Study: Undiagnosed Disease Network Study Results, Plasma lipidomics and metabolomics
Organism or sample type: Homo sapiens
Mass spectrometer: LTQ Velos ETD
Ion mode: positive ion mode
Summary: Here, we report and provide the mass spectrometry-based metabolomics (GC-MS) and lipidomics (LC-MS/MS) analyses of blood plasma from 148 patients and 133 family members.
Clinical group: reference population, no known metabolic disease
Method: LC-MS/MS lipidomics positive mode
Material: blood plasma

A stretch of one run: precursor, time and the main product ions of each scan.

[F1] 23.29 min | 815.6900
strong (>30%): 797.8593 184.0923
medium (5-30%): 186.1452 185.0925

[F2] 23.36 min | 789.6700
strong (>30%): 184.0781
medium (5-30%): 771.7671 770.7720 185.0630
weak (<5%): 186.0341

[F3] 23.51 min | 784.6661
strong (>30%): 184.0736
medium (5-30%): 365.2967 364.2934 363.2899 264.2688
weak (<5%): 185.0774

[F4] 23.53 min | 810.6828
strong (>30%): 627.5892 626.5845 184.0737
medium (5-30%): 751.5822 750.5781 278.2849 185.0776 146.9821
weak (<5%): 283.2635 125.0001

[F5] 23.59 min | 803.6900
strong (>30%): 184.0471
medium (5-30%): 785.7608 784.7809 185.0328

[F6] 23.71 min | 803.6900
strong (>30%): 184.1276
medium (5-30%): 785.7545 784.7560 185.0300

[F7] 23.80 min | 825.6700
strong (>30%): 766.6000 642.6083 641.6055
medium (5-30%): 765.5980 640.6015 146.9821
weak (<5%): 825.6799

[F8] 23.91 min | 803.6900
strong (>30%): 184.0447
medium (5-30%): 803.6917 785.7391 784.7528 185.0352

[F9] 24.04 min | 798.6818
strong (>30%): 184.0737
medium (5-30%): 264.2692 185.0772
weak (<5%): 615.6266 124.9999

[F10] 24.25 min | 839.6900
strong (>30%): 780.6162 779.6139 656.6245 655.6205
medium (5-30%): 839.6913 654.6177 146.9822
weak (<5%): 778.6077

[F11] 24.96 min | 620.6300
strong (>30%): 265.2725 264.2693 250.2538
medium (5-30%): 620.6379 602.6228 601.6128 354.3741 283.2833 282.2799 269.2674 268.2643 266.2749 253.2728 252.2710 251.2570
weak (<5%): 355.3773 284.2853 239.2572 238.2540 236.2381

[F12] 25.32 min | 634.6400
strong (>30%): 265.2723 264.2692
medium (5-30%): 616.6387 368.3895 284.2854 283.2832 282.2798 266.2751 253.2727 252.2695
weak (<5%): 634.6448 369.3932 254.2760

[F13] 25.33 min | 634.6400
strong (>30%): 616.6329 615.7072 265.2750 264.2874
medium (5-30%): 604.6543 603.6571 266.2672
weak (<5%): 614.9888 369.4237 283.2914 282.2642

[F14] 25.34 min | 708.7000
strong (>30%): 691.5684 690.7384 650.6489 632.6686
medium (5-30%): 689.9658 673.3912 672.2795 665.0255 663.5654 651.2598 649.4996 648.3441 508.4963 437.3824 411.4679 409.3815
weak (<5%): 666.0048 662.5572 654.7344 653.0997 646.4812 547.4604 521.1394 466.4427 452.3513 451.3814 338.1690 311.3189

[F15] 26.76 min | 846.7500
strong (>30%): 829.8517
medium (5-30%): 828.9338 811.8499 601.5895 600.6079 575.5832 574.5949 549.5572 548.5778 547.5610 546.5782
weak (<5%): 603.6277 602.6339 599.6179 573.5367

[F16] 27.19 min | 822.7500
strong (>30%): 805.7805 577.5510 576.5452 551.5097 550.5279 549.5317 548.5161 523.4849 522.5237 521.4930
medium (5-30%): 605.5812 604.5664 579.5675 578.5821 575.5698 547.6107 525.4758 524.4420
weak (<5%): 804.8030

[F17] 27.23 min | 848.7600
strong (>30%): 831.8557 603.5997 602.6108 577.5825 576.5912 575.5851 574.5695 551.5437 550.5629 549.5739 548.5723
medium (5-30%): 830.9884 813.8564 601.5959 573.5963 547.5828

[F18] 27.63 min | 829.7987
strong (>30%): 571.4229 570.6341 523.6085
medium (5-30%): 812.8340 524.5222

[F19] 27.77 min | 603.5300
strong (>30%): 546.6156 529.5616 528.5842 340.3747 339.3845 321.3647 320.3293 319.3470 263.3324
medium (5-30%): 584.6090 547.5895 510.5870 338.3804 337.4034 322.3708

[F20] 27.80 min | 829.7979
strong (>30%): 570.5723 523.5048
medium (5-30%): 812.8226 569.9133

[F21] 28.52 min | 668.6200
strong (>30%): 371.3564 370.3837 369.3353
medium (5-30%): 651.7476 650.8190 311.2837 283.2870
weak (<5%): 632.8154

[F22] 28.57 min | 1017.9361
strong (>30%): 649.6854 369.3968
medium (5-30%): 647.7061 565.5648 493.5107
weak (<5%): 737.8004 729.7507

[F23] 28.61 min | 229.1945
strong (>30%): 201.1477 187.2232 173.1212 159.1317 147.1199 135.0905 133.0825 121.0844 119.0655
medium (5-30%): 211.0821 161.1725 149.1653 109.1381 107.1001 81.1060
weak (<5%): 183.0163

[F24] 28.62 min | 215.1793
strong (>30%): 187.1586 173.1472 159.1066 145.0811 133.0838 121.1407 119.0667 105.1158
medium (5-30%): 197.1299 147.1326 131.0553 123.1326 107.1315 97.0637
weak (<5%): 187.7721 169.1257 141.0545 93.0728 69.0216

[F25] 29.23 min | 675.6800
strong (>30%): 307.2355 306.2239 305.2403
medium (5-30%): 658.5336 370.2984
weak (<5%): 657.5014 371.4460

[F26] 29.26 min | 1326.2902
strong (>30%): 1314.2028 1308.7373 1296.2444 1268.1416 1152.0560 675.7133 674.5905
medium (5-30%): 1317.0828 1294.3882 1292.1445 1282.5743 1281.4795 1273.2386 1269.9617 1252.2241 1225.0958 1194.2249 1166.2214 1141.8414 1136.2211 1124.1479 1040.3368 970.8558 958.3814 884.7216 871.6467 423.1183 391.2675

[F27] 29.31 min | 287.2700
strong (>30%): 287.2667 231.2254 203.1659 175.1562
medium (5-30%): 259.2736 217.1588 205.1900 191.1724 189.1793 177.1550 163.1158 161.1330 149.0940 147.1434 135.1112 133.1070 121.0952 107.0904 95.1147 81.1029
weak (<5%): 269.0566 245.2455 151.1627 119.0775 83.1145

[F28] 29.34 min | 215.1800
strong (>30%): 187.2239 173.1049 159.1978 133.1087 121.0645 119.0983
medium (5-30%): 197.1972 169.0538 155.0365 147.0769 135.1066 131.1568 123.1409 109.1189 107.0557 105.1219

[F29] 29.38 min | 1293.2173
strong (>30%): 1276.1525 1234.4227 1041.9615
medium (5-30%): 1277.2349 1259.5570 1258.3591 1249.9502 1238.7544 1237.0229 1236.4077 1220.1407 1208.8882 1206.3698 1183.8369 1162.2639 1153.0997 1141.3883 1092.1312 1077.9524 1043.0897 1041.0549 1021.1025 1009.8832 1002.8073 971.0617 954.9901 952.3887 923.6788

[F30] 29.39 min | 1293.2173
strong (>30%): 1293.2366
medium (5-30%): 1275.6942 1233.3776
weak (<5%): 1284.6354 1274.7999 1263.8497 1257.3922 1256.6028 1246.9738 1238.2745 1236.9852 1232.5922 1221.5747 1207.9260 1193.9368 1192.9457 1178.8850 1175.4167 1169.2307 1152.3634 1111.9497 1084.0753 1062.8529 1041.8760 1040.0229 1005.8667 982.9946 967.1733
